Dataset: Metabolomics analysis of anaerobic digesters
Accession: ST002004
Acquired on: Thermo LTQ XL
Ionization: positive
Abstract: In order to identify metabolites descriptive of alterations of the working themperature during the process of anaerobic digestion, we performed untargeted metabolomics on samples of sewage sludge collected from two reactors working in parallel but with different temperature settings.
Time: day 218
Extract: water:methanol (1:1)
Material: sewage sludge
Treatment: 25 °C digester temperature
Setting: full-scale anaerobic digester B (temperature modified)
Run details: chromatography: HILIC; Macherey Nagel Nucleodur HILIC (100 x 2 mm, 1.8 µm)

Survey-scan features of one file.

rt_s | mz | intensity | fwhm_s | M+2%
110 | 526.430 | 1.0e4 | 46 | -
112 | 79.989 | 3.2e5 | 9 | -
112 | 397.294 | 8.7e3 | 52 | -
112 | 82.052 | 8.1e3 | 55 | -
112 | 266.124 | 5.2e4 | 73 | -
112 | 114.091 | 1.4e4 | 7 | -
113 | 714.063 | 1.3e4 | 19 | -
114 | 59.060 | 3.2e5 | 12 | -
114 | 79.989 | 2.9e5 | 3 | -
114 | 164.110 | 1.7e5 | 9 | -
115 | 60.044 | 2.6e5 | 5 | -
116 | 256.175 | 3.8e4 | 47 | -
116 | 304.299 | 1.7e4 | 25 | -
118 | 136.061 | 1.0e5 | 12 | -
118 | 242.284 | 5.0e4 | 35 | -
118 | 287.116 | 1.6e4 | 18 | -
118 | 733.996 | 8.0e3 | 14 | -
119 | 60.044 | 2.4e5 | 9 | -
119 | 164.110 | 1.8e5 | 15 | -
120 | 482.404 | 1.5e4 | 20 | -
120 | 712.066 | 1.3e4 | 28 | -
121 | 239.148 | 7.7e4 | 46 | -
121 | 719.058 | 3.7e4 | 75 | -
121 | 502.372 | 3.7e4 | 86 | -
121 | 342.044 | 2.5e4 | 21 | -
122 | 122.096 | 8.0e3 | 21 | -
122 | 336.053 | 3.8e4 | 75 | -
122 | 707.075 | 2.4e4 | 72 | -
122 | 546.399 | 1.9e4 | 74 | -
122 | 283.036 | 1.0e4 | 9 | -
122 | 358.367 | 9.7e3 | 17 | -
122 | 710.070 | 8.1e3 | 23 | -
123 | 715.063 | 1.6e5 | 77 | -
123 | 717.061 | 9.4e4 | 76 | -
123 | 101.070 | 1.9e4 | 8 | -
123 | 168.065 | 1.2e4 | 24 | -
124 | 338.050 | 8.1e4 | 74 | -
124 | 261.130 | 2.0e4 | 19 | -
124 | 82.052 | 7.8e3 | 36 | -
127 | 136.061 | 2.7e5 | 8 | -
127 | 318.300 | 1.6e4 | 19 | -
128 | 283.174 | 1.3e4 | 26 | -
128 | 219.122 | 8.2e3 | 48 | -
132 | 123.091 | 2.4e4 | 13 | -
133 | 254.159 | 1.4e4 | 37 | -
133 | 547.402 | 8.4e3 | 12 | -
133 | 137.045 | 1.3e5 | 6 | -
133 | 590.424 | 7.8e3 | 27 | -
135 | 60.044 | 1.9e5 | 4 | -
136 | 101.071 | 2.5e4 | 18 | -
137 | 137.045 | 3.2e5 | 4 | -
138 | 252.102 | 5.2e4 | 6 | -
138 | 287.116 | 3.3e4 | 12 | -
140 | 60.044 | 2.3e5 | 6 | -
140 | 181.027 | 1.5e4 | 8 | -
141 | 282.119 | 8.3e3 | 48 | -
142 | 79.989 | 3.5e5 | 5 | -
143 | 88.075 | 1.8e5 | 28 | -
143 | 252.087 | 1.6e4 | 37 | -
144 | 290.268 | 4.2e4 | 106 | -
144 | 227.175 | 3.7e4 | 26 | -
144 | 81.987 | 1.6e4 | 8 | -
144 | 200.902 | 9.5e3 | 11 | -
144 | 252.127 | 1.5e4 | 9 | -
144 | 136.059 | 1.4e4 | 10 | -
145 | 60.044 | 2.3e5 | 6 | -
145 | 145.097 | 3.8e4 | 29 | -
145 | 252.095 | 2.7e4 | 16 | -
146 | 252.166 | 1.8e4 | 12 | -
146 | 268.117 | 8.3e3 | 8 | -
147 | 252.124 | 2.1e4 | 10 | -
147 | 137.058 | 1.1e4 | 45 | -
149 | 252.113 | 1.2e5 | 28 | -
149 | 268.109 | 3.3e4 | 16 | -
150 | 252.166 | 2.1e4 | 25 | -
150 | 128.070 | 1.2e4 | 35 | -
151 | 252.119 | 3.5e4 | 12 | -
151 | 244.191 | 1.1e4 | 25 | -
152 | 252.096 | 4.2e4 | 28 | -
152 | 252.119 | 4.1e4 | 26 | -
152 | 118.086 | 1.3e4 | 19 | -
152 | 252.073 | 1.1e4 | 6 | -
152 | 252.063 | 1.1e4 | 10 | -
152 | 252.144 | 1.0e4 | 14 | -
152 | 590.425 | 7.8e3 | 9 | -
153 | 79.989 | 3.7e5 | 12 | -
153 | 60.044 | 2.3e5 | 8 | -
153 | 59.060 | 1.7e5 | 10 | -
153 | 81.988 | 1.8e4 | 17 | -
153 | 286.119 | 1.1e4 | 7 | -
154 | 64.015 | 2.0e5 | 7 | -
154 | 287.116 | 3.5e4 | 18 | -
154 | 254.115 | 2.9e4 | 28 | -
154 | 252.129 | 1.8e4 | 23 | -
154 | 252.070 | 8.5e3 | 27 | -
154 | 233.149 | 8.4e3 | 39 | -
155 | 252.091 | 2.4e4 | 29 | -
155 | 111.066 | 1.2e4 | 10 | -
155 | 112.895 | 8.4e3 | 41 | -
156 | 268.109 | 3.9e4 | 15 | -
156 | 627.193 | 1.2e4 | 24 | -
157 | 268.097 | 3.5e4 | 12 | -
157 | 268.089 | 1.2e4 | 23 | -
157 | 120.065 | 8.1e3 | 10 | -
158 | 537.215 | 2.9e4 | 28 | -
159 | 79.989 | 3.6e5 | 4 | -
159 | 252.097 | 4.1e4 | 23 | -
159 | 251.993 | 1.7e4 | 37 | -
160 | 64.015 | 2.3e5 | 7 | -
160 | 60.044 | 2.2e5 | 8 | -
160 | 253.106 | 1.4e5 | 35 | -
160 | 252.122 | 3.1e4 | 15 | -
160 | 96.921 | 1.1e4 | 13 | -
160 | 213.054 | 1.0e4 | 22 | -
160 | 358.367 | 9.2e3 | 28 | -
161 | 88.075 | 2.1e5 | 11 | -
162 | 79.989 | 4.1e5 | 13 | -
162 | 148.096 | 2.7e4 | 38 | -
162 | 200.902 | 1.6e4 | 26 | -
162 | 123.091 | 1.6e4 | 8 | -
162 | 199.038 | 1.1e4 | 9 | -
162 | 80.948 | 1.0e4 | 8 | -
162 | 414.047 | 8.7e3 | 26 | -
163 | 252.103 | 9.7e4 | 15 | -
163 | 81.987 | 1.8e4 | 14 | -
163 | 114.091 | 1.1e4 | 23 | -
163 | 182.948 | 8.7e3 | 19 | -
165 | 252.089 | 1.8e4 | 13 | -
165 | 252.130 | 1.6e4 | 10 | -
165 | 252.083 | 1.4e4 | 21 | -
165 | 252.135 | 1.1e4 | 17 | -
165 | 300.052 | 8.2e3 | 26 | -
165 | 252.148 | 7.9e3 | 9 | -
165 | 350.326 | 7.9e3 | 18 | -
165 | 286.118 | 1.3e4 | 15 | -
165 | 643.188 | 8.9e3 | 24 | -
166 | 252.139 | 1.1e4 | 15 | -
166 | 389.150 | 8.7e3 | 46 | -
167 | 60.044 | 2.7e5 | 12 | -
167 | 252.128 | 2.0e4 | 5 | -
167 | 252.137 | 1.2e4 | 11 | -
167 | 252.080 | 1.2e4 | 9 | -
167 | 137.058 | 1.0e4 | 32 | -
167 | 291.272 | 9.7e3 | 31 | -
167 | 268.121 | 8.4e3 | 18 | -
168 | 252.145 | 9.5e3 | 9 | -
168 | 268.231 | 8.1e3 | 46 | -
169 | 388.147 | 4.1e4 | 25 | -
169 | 287.116 | 3.8e4 | 13 | -
169 | 300.201 | 3.3e4 | 83 | -
169 | 713.068 | 1.6e4 | 18 | -
170 | 88.075 | 2.2e5 | 6 | -
170 | 111.066 | 1.4e4 | 7 | -
170 | 130.159 | 1.1e4 | 4 | -
170 | 184.928 | 1.0e4 | 30 | -
171 | 496.420 | 8.6e3 | 9 | -
171 | 252.131 | 8.5e3 | 18 | -
171 | 268.091 | 8.4e3 | 8 | -
173 | 268.109 | 5.0e4 | 14 | -
173 | 254.116 | 1.8e4 | 11 | -
174 | 64.015 | 2.2e5 | 7 | -
174 | 59.060 | 2.0e5 | 23 | -
175 | 269.101 | 4.4e4 | 48 | -
175 | 96.921 | 9.1e3 | 21 | -
176 | 101.071 | 3.4e4 | 45 | -
176 | 137.043 | 3.0e4 | 12 | -
176 | 118.086 | 1.6e4 | 48 | -
178 | 79.989 | 4.0e5 | 7 | -
181 | 60.044 | 2.6e5 | 8 | -
181 | 159.043 | 4.9e4 | 46 | -
181 | 430.042 | 8.8e3 | 38 | -
182 | 64.015 | 3.2e5 | 9 | -
182 | 252.102 | 2.6e4 | 5 | -
182 | 273.084 | 2.4e4 | 31 | -
182 | 154.072 | 1.3e4 | 5 | -
182 | 217.154 | 1.3e4 | 7 | -
182 | 159.027 | 1.2e4 | 26 | -
182 | 268.084 | 9.2e3 | 16 | -
183 | 81.987 | 2.0e4 | 23 | -
184 | 59.060 | 2.0e5 | 5 | -
184 | 138.042 | 2.6e4 | 87 | -
184 | 270.107 | 1.9e4 | 42 | -
184 | 270.111 | 1.2e4 | 44 | -
184 | 268.085 | 1.1e4 | 6 | -
184 | 268.124 | 8.9e3 | 28 | -
185 | 123.092 | 1.0e4 | 22 | -
185 | 119.029 | 9.9e3 | 11 | -
185 | 177.043 | 7.8e3 | 31 | -
186 | 88.075 | 2.7e5 | 10 | -
186 | 404.142 | 2.0e4 | 29 | -
186 | 397.294 | 8.8e3 | 35 | -
186 | 195.098 | 8.5e3 | 25 | -
186 | 60.044 | 2.6e5 | 7 | -
186 | 330.336 | 1.6e4 | 106 | -
188 | 60.044 | 3.0e5 | 6 | -
188 | 59.060 | 2.1e5 | 5 | -
188 | 268.097 | 4.3e4 | 15 | -
188 | 286.119 | 1.5e4 | 8 | -
188 | 193.143 | 9.4e3 | 6 | -
189 | 64.015 | 2.9e5 | 17 | -
